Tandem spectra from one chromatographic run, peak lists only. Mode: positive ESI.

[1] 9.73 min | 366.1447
{"masses": [121.1082, 129.9873, 151.0956, 215.1266, 243.0987, 244.1092, 257.2406, 281.9257, 284.8109, 362.4323],
 "heights": [83, 100, 87, 83, 91, 91, 87, 87, 83, 96]}

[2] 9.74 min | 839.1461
{"masses": [115.0733, 115.1114, 117.0888, 159.1363, 173.1549, 174.1570, 175.1330, 185.1345, 231.1951, 233.1745, 291.2155, 407.2946, 837.6143, 839.1384],
 "heights": [5, 12, 8, 7, 20, 6, 5, 4, 13, 6, 6, 5, 6, 100]}

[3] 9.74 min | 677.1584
{"masses": [115.1117, 117.0922, 173.1523, 175.1329, 231.1926, 233.1744, 269.7201, 270.2214, 301.2219, 337.1061, 356.7829, 359.9450, 365.1353, 675.5120],
 "heights": [49, 65, 82, 35, 29, 64, 21, 21, 29, 57, 24, 28, 74, 100]}

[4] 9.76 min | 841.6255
{"masses": [115.1127, 117.0908, 173.1534, 231.1942, 233.1750, 298.7417, 429.2948, 447.2924, 838.1376, 838.5214, 838.6414, 839.1403, 839.6418, 841.6178],
 "heights": [17, 9, 24, 10, 13, 6, 6, 6, 9, 7, 100, 90, 59, 90]}

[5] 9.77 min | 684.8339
{"masses": [115.1118, 117.0913, 173.1543, 233.1740, 675.8431, 677.1637, 677.4941, 681.1884, 681.5221, 681.8568, 682.1863, 682.8391, 683.1713, 684.8250],
 "heights": [9, 13, 17, 11, 9, 10, 10, 28, 26, 47, 18, 100, 93, 23]}

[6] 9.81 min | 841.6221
{"masses": [137.1035, 173.1555, 227.9654, 289.2398, 329.2400, 369.2621, 591.8729, 659.4925, 756.9966, 831.0275, 838.6385, 839.1391, 839.6403, 841.6131],
 "heights": [8, 16, 7, 8, 8, 7, 7, 7, 7, 8, 74, 100, 42, 60]}

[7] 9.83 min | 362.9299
{"masses": [105.0349, 107.9653, 163.0742, 164.0839, 179.0980, 192.9381, 226.9526, 261.1521, 277.9166, 343.1798, 361.1968],
 "heights": [23, 18, 64, 20, 35, 18, 100, 19, 17, 19, 15]}

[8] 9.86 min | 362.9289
{"masses": [105.0384, 127.1214, 158.9644, 163.0526, 163.0742, 164.0780, 226.9473, 243.0946, 336.8924],
 "heights": [27, 31, 50, 28, 100, 42, 69, 23, 26]}

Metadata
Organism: Homo sapiens
Instrument: maXis
This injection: material: skin swab
Study: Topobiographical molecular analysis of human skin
